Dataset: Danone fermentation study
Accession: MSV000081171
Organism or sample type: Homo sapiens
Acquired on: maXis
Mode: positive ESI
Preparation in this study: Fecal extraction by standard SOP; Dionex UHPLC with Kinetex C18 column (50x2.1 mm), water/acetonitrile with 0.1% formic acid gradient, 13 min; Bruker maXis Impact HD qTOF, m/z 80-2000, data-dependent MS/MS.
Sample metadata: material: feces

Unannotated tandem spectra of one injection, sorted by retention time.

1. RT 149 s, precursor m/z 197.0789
mz,intensity
85.0666,7
96.0919,9
97.0658,9
105.0340,13
128.0604,9
139.0749,6
140.1398,8
157.0193,7
167.0726,7
169.1179,4
172.0729,7
179.0061,7
179.0725,6
181.0886,5
197.0770,100

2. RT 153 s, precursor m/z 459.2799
mz,intensity
87.0419,12
89.0588,87
90.0626,5
91.0760,8
107.0721,5
120.0859,6
127.0773,6
133.0645,13
133.0862,100
134.0890,11
143.0527,6
177.1129,50
179.0887,8
221.1459,8
223.0947,6
231.0192,5
242.1443,5
251.1289,5
263.0785,5
265.1670,6
267.1195,7
267.1582,5
268.1613,7
273.1432,5
283.1787,7
297.1154,6
297.1373,6
304.1290,5
350.1454,5
353.2162,5
361.1069,5
379.0887,5
426.2095,5
457.1573,6
457.2065,6
459.2769,97

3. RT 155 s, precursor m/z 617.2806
mz,intensity
127.0378,5
139.0751,4
163.0756,8
186.0863,8
222.1177,5
245.1284,5
255.1054,5
258.1391,8
297.1198,11
303.0825,4
307.0819,5
307.1551,9
322.0903,7
323.1321,4
337.1070,12
368.1874,8
370.2268,5
376.1509,5
416.0682,6
441.4122,5
450.1752,6
468.1610,5
473.2430,5
482.5434,5
504.1452,5
508.6725,5
517.2661,5
534.2000,5
595.4620,6
599.2697,15
600.2756,13
602.2795,5
614.2343,5
615.2098,5
615.2677,6
617.2800,100

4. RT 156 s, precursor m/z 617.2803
mz,intensity
143.0868,6
149.0638,7
211.9789,9
250.1072,6
250.1262,7
255.1009,9
258.1443,12
268.1554,8
273.1902,7
274.0653,7
276.1283,6
283.1563,6
286.1458,6
297.1126,8
307.1186,6
324.1029,7
326.1081,8
327.1133,7
331.1581,9
337.1079,22
352.0013,8
382.1926,7
383.1136,8
384.1459,6
402.0816,9
409.0380,6
442.1452,9
457.7139,7
497.1874,6
522.8654,6
571.3024,6
572.2928,7
578.0227,7
600.2853,8
614.2429,6
617.2839,100

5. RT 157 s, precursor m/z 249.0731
mz,intensity
79.0220,11
84.9631,9
91.0525,10
97.0310,11
116.0786,7
121.0664,10
130.0662,7
131.0495,7
133.9704,5
143.0335,8
146.0704,7
147.0467,10
150.0965,6
159.0798,7
163.9754,8
165.0746,6
184.0707,7
187.0925,9
191.0574,8
197.0136,6
197.1318,8
198.0504,8
203.0733,7
217.0974,9
219.1010,10
228.0788,12
230.1183,5
231.0123,10
249.0744,100

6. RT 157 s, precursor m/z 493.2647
mz,intensity
123.0155,8
151.0432,12
167.0735,10
185.0763,22
210.0785,11
216.1252,13
223.0656,8
229.1537,10
230.0324,9
249.0755,27
263.0867,9
265.1051,13
265.1260,12
267.0588,11
267.1541,32
268.1559,9
281.1372,23
300.0817,8
300.1366,8
309.1531,10
313.1304,8
313.1541,8
338.1004,8
350.9810,8
353.1697,8
364.0975,10
374.1033,11
378.0949,10
435.2130,10
435.4914,10
445.8634,8
448.2698,10
479.2286,15
484.7400,9
491.2770,10
493.2597,100

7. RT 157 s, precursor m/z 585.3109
mz,intensity
163.0373,9
194.0797,13
207.1045,8
215.0605,8
221.0665,13
242.0756,8
243.0527,8
249.1178,18
268.1710,13
281.1419,13
290.1169,8
291.0981,8
292.0488,8
293.1041,11
310.6617,9
311.0492,8
328.1135,8
329.0648,9
337.1038,28
338.1125,24
340.1129,9
349.1313,8
391.0708,8
402.1022,9
421.1656,10
423.1312,14
430.8859,8
431.2726,9
478.1424,9
481.0930,8
521.1393,9
541.2505,9
567.3012,46
568.3037,10
583.2866,15
585.3082,100

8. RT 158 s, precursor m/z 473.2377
mz,intensity
110.0953,6
120.0745,6
152.1051,6
167.0958,11
205.0852,10
215.0308,6
217.0519,7
219.0645,10
231.0453,7
231.0812,7
234.0527,6
241.0803,6
255.0511,6
256.0984,6
261.1161,7
265.0757,6
265.1363,9
267.1572,10
298.9987,7
301.0977,6
303.0901,7
320.1033,8
322.1071,9
334.1640,9
344.0981,6
368.1885,13
387.8496,7
394.1474,6
414.1887,7
453.2201,8
453.3132,7
467.1487,7
470.2892,10
471.2115,26
471.6866,7
473.2370,100

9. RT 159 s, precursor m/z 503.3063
mz,intensity
87.0454,14
89.0590,87
122.0293,7
133.0853,100
134.0906,8
149.0670,8
166.0856,9
177.1131,62
178.1145,10
232.9799,7
248.1053,7
253.0456,8
258.1255,6
261.1027,7
265.1432,15
267.1576,11
271.1107,7
291.1225,7
299.0943,8
305.1279,9
309.1825,11
312.0445,8
314.0713,7
337.1031,23
346.1514,6
371.2306,11
372.0953,6
399.1507,7
401.1230,7
422.1520,7
459.2835,8
487.2151,8
493.5822,7
501.0479,7
501.2491,19
503.3037,70

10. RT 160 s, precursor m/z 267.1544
mz,intensity
84.0814,4
86.0701,4
97.9905,5
101.0561,5
109.0587,5
122.1036,4
123.0393,5
124.0428,6
127.0769,4
128.0574,4
137.0626,4
142.0772,4
150.0907,4
156.0809,4
170.0735,4
178.0780,4
179.1499,5
181.0469,4
181.1208,4
187.0739,4
189.1320,7
191.1086,5
196.0563,4
197.0118,4
200.0490,5
206.0137,4
206.0904,4
207.1025,4
215.0214,5
225.0222,5
244.1382,4
248.1822,6
249.1170,10
265.1013,4
265.1411,4
267.1542,100

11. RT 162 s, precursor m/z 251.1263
mz,intensity
78.9597,7
83.0906,8
91.0469,6
101.0613,4
105.0703,4
116.0589,6
121.0807,6
123.1214,5
125.0595,4
125.0922,6
131.0814,6
134.1035,4
135.0717,4
141.0677,5
143.0830,5
145.1058,5
148.0269,7
154.0693,5
155.0570,4
157.0813,5
159.0681,10
161.0939,5
171.0866,10
173.1000,7
181.0849,4
184.0531,5
185.1218,5
188.0383,5
197.0250,6
217.0925,4
222.1094,4
229.0771,5
233.1189,12
240.1588,5
249.1029,6
251.1278,100

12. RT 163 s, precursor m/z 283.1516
mz,intensity
81.0682,12
89.0561,11
95.0585,13
101.0668,13
116.9847,12
123.0409,100
124.0496,25
131.1253,13
138.0289,14
148.9916,12
151.0730,11
153.0583,11
166.0897,18
167.0673,12
177.0087,11
181.0511,46
182.0497,16
183.1039,16
185.1267,15
186.0592,12
189.1670,18
199.9971,12
215.0231,16
219.1601,15
219.9926,18
225.1112,41
237.0272,28
244.8769,15
251.1313,15
258.7582,13
259.0700,17
263.1645,11
264.1668,17
265.1368,13
270.0615,34
279.0605,14

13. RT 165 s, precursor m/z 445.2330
mz,intensity
86.0956,34
87.1029,6
103.1226,17
107.0540,5
116.0696,5
136.1092,6
171.1009,5
195.0863,9
207.0972,7
223.0768,17
224.0772,8
226.0954,5
233.0763,7
237.0927,5
249.1189,5
251.1350,5
255.1019,30
273.1208,5
275.1089,5
282.0857,5
292.9040,6
297.1091,10
297.1864,4
298.1108,7
313.1366,5
315.0894,6
315.1252,9
332.2577,5
372.1723,4
403.0708,5
416.1977,5
421.0465,5
426.1963,7
427.9677,4
443.1711,72
445.2343,100

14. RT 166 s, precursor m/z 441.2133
mz,intensity
97.0284,5
98.0632,7
115.0835,7
157.1053,7
163.1169,5
163.9848,5
184.0731,11
185.1095,5
205.0931,5
207.0807,6
213.0243,5
223.0733,15
225.0942,15
226.0943,12
241.0945,6
249.1123,5
250.0944,5
255.1011,6
260.1268,5
267.1637,6
268.0943,5
271.1329,5
281.1508,7
285.1089,5
352.0862,5
359.0570,6
370.2000,5
385.8654,5
390.8658,6
404.2651,5
409.1512,5
424.1819,6
439.1953,8
439.2226,7
439.2640,5
441.2130,100

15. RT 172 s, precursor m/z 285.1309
mz,intensity
91.0567,4
96.0883,4
105.0354,5
111.0435,6
111.0806,6
125.0586,4
138.0917,5
151.1145,7
165.0544,5
166.0199,5
167.1061,7
172.1245,4
172.9502,4
193.0642,4
196.0607,5
197.1353,5
199.0889,6
207.0916,5
209.1174,4
211.0383,4
217.1016,5
224.1198,6
225.0867,4
236.0151,8
238.0397,4
249.1023,5
251.1238,5
252.8468,7
255.0519,5
256.0949,5
263.0768,12
265.0860,5
266.0663,4
267.1534,4
283.1484,4
285.1296,100

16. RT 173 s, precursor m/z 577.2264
mz,intensity
103.0570,4
227.1708,6
233.0796,4
240.0104,4
242.1025,4
243.1064,5
249.1371,4
261.0946,4
262.1139,4
262.8897,6
263.0866,6
263.1186,6
265.1217,6
265.1416,9
267.0915,4
267.1566,43
271.0306,4
271.0668,4
275.0327,4
289.0629,5
300.0808,7
321.1806,6
337.1074,42
339.1131,4
339.8186,4
351.1912,4
365.1393,24
406.2026,4
426.6522,5
449.7101,4
456.2102,5
506.1495,4
514.2805,5
553.7570,5
574.2892,6
577.2217,100

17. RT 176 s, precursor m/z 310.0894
mz,intensity
96.0507,48
97.0267,40
99.0416,43
100.1108,40
109.0658,61
119.0865,45
124.0524,40
163.0353,46
171.0363,78
174.0614,57
175.1493,39
191.1000,46
207.0417,45
209.0766,39
210.0743,39
217.0952,64
219.0174,46
229.1023,43
233.0754,46
236.1159,42
237.0852,64
245.0681,64
247.0788,45
248.0151,43
253.1379,55
255.1732,42
263.0791,61
263.1001,60
267.0746,51
270.0552,51
275.1130,58
281.1106,52
299.6987,48
308.1511,51
308.1791,49
310.0862,100

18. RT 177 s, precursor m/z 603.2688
mz,intensity
181.0535,2
209.0495,4
227.0586,18
245.0705,30
246.0729,3
263.0809,47
264.0840,4
267.1581,3
281.0906,5
413.1207,2
415.1635,100
416.1139,2
416.1661,18
417.1652,5
433.1786,5
434.1770,2

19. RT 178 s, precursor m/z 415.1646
mz,intensity
128.0722,8
131.1301,7
133.1050,6
145.0640,7
159.0847,6
171.0325,14
173.0591,6
180.0687,6
190.0841,11
191.0852,6
196.0497,6
196.0928,7
201.0397,9
209.0497,11
227.0580,18
239.1694,10
245.0696,100
246.0654,7
263.0787,84
281.0837,8
285.1350,6
287.0347,7
295.1374,6
297.2183,6
321.2301,7
331.0954,7
345.1345,8
352.0869,7
353.0519,6
370.0682,6
373.1248,6
377.2344,6
387.0763,6
401.1705,6
413.1375,9
415.1619,70

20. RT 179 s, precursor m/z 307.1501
mz,intensity
77.0330,5
112.9724,4
126.0955,7
127.1134,3
129.0217,4
137.0582,4
138.0812,4
159.1158,3
160.9909,6
162.0924,4
163.0736,5
165.0806,4
166.0881,3
174.0646,3
180.1052,3
181.0020,3
181.0454,3
188.0374,3
195.0376,3
197.0125,4
197.0939,3
207.1016,5
213.0989,4
215.0242,4
215.1282,3
218.0865,3
223.0671,4
233.0759,2
245.1546,3
268.0962,13
291.1736,5
292.1022,4
296.0880,4
301.1513,3
305.1383,11
307.1546,100

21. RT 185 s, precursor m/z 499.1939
mz,intensity
134.0668,3
149.0624,7
150.0984,4
151.0739,4
154.9461,5
167.0842,4
176.7983,5
186.0642,3
215.0169,4
223.1040,4
225.1550,3
226.0109,4
231.0604,3
247.0706,5
249.0923,4
251.1241,4
276.0506,5
281.1079,4
285.1367,4
289.1385,4
293.1306,4
301.1358,4
307.1396,4
313.0992,5
315.1060,4
320.1900,4
341.1398,4
401.1184,4
441.9374,4
443.2093,3
445.1431,4
479.0826,4
496.1856,5
496.2552,4
497.2688,7
499.1987,100

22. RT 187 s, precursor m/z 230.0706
mz,intensity
77.0384,3
95.0491,3
105.0333,57
106.0363,7
117.0020,2
145.0173,3
149.0598,16
150.0643,13
151.0624,1
160.9923,6
163.0288,11
179.0012,12
181.0372,5
197.0128,27
198.0145,2
207.0537,8
212.1004,3
215.0236,32
216.0269,3
225.0649,8
230.0709,100

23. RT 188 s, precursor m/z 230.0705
mz,intensity
77.0397,3
95.0478,2
105.0332,48
106.0374,6
145.0154,4
149.0595,15
150.0632,11
151.0656,1
160.9942,5
163.0275,6
179.0014,11
181.0385,5
197.0125,17
198.0141,3
207.0539,7
212.0991,1
215.0243,29
216.0283,2
225.0648,9
230.0702,100

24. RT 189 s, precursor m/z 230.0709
mz,intensity
77.0385,5
105.0335,46
106.0370,5
116.9997,1
119.0009,2
127.0383,1
135.0820,1
136.0391,1
145.0171,2
149.0592,16
150.0626,18
160.9910,4
163.0295,4
164.0286,1
179.0017,10
179.9833,1
181.0401,2
197.0135,17
198.0156,3
207.0115,1
207.0531,5
212.0948,1
215.0227,30
215.1609,1
216.0293,3
216.0891,1
218.0783,1
221.0273,1
225.0128,1
225.0646,6
228.1277,1
230.0701,100

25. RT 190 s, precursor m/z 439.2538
mz,intensity
89.0590,21
90.0658,4
97.0655,3
105.0354,5
111.0776,2
124.0941,2
133.0865,13
134.0922,3
144.0791,4
166.0932,9
177.1131,10
188.1038,7
197.0162,2
199.1292,6
210.1224,3
222.1393,3
230.0716,2
230.9944,2
232.1303,5
233.0790,100
282.0831,4
283.0234,3
334.1013,5
437.1253,4
437.2137,3
437.2536,5

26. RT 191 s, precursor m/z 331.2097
mz,intensity
95.0488,1
105.0141,1
105.0285,1
111.1146,1
130.1212,2
133.0277,1
138.0905,1
141.0549,1
143.0309,1
149.0055,2
149.0598,39
150.0636,2
152.0359,2
160.9924,1
163.0253,2
173.0656,1
179.0018,2
183.1067,1
211.0517,2
219.0872,2
226.0869,2
230.0711,2
232.1911,2
236.0724,2
248.9903,1
255.1157,5
270.1224,2
282.1845,1
283.1067,2
301.1113,5
309.1631,1
315.1213,2
329.0919,1
329.1349,3
329.1947,6
331.2107,100

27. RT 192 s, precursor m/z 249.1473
mz,intensity
105.0406,44
139.0552,44
145.0692,29
152.1089,31
179.0751,31
180.0082,18
185.0969,22
188.0750,47
193.0946,29
195.0780,36
195.1417,27
197.0093,29
204.0389,17
213.0514,22
217.0737,20
221.1148,18
235.0786,30
247.0892,41
249.1492,100

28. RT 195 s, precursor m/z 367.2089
mz,intensity
112.9973,4
117.0715,5
149.0200,5
155.1006,4
161.0944,3
163.0657,3
165.0521,4
178.1244,4
196.0788,5
208.0968,4
233.0827,4
233.0986,4
234.1234,7
236.0747,4
251.1206,12
265.1465,3
272.0984,6
279.0126,4
279.1864,3
282.0664,5
293.1366,5
305.1330,4
309.1662,8
311.1339,4
318.2267,5
323.1582,4
327.0522,5
336.1476,4
336.1880,4
348.1305,5
349.2042,4
350.1569,4
352.2070,4
365.1378,100
365.1893,16
367.2063,51

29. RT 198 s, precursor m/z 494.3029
mz,intensity
87.0431,13
89.0593,96
90.0634,10
102.0652,8
124.0804,17
133.0872,100
134.0855,10
146.0410,7
146.0944,23
151.0985,7
155.0985,38
156.0886,9
164.1056,15
176.0483,8
177.1134,84
190.1187,15
199.1252,23
221.1387,18
233.0782,11
239.1520,10
243.1334,7
243.1577,10
254.1483,9
263.1174,10
265.1671,8
271.1539,9
283.1775,8
327.1967,11
341.1849,8
384.1479,9
439.1812,8
457.2462,8
474.3583,64
475.3478,12
491.3017,12
492.2205,12

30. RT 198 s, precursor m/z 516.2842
mz,intensity
85.0300,7
89.0598,8
101.0453,5
133.0860,23
135.1153,5
145.0520,7
175.0962,6
177.1100,12
180.0996,8
191.1427,5
192.0956,5
209.1564,12
210.1191,7
211.1469,6
211.1716,19
212.1719,8
215.0235,6
232.1321,7
233.0772,7
233.1587,5
254.1387,8
276.0573,5
298.1785,5
305.1400,5
342.1740,6
361.1375,5
479.2478,5
504.8322,5
505.2938,8
505.7937,7
513.2878,20
513.7291,6
513.7668,12
513.8134,11
514.2819,18
516.2818,100
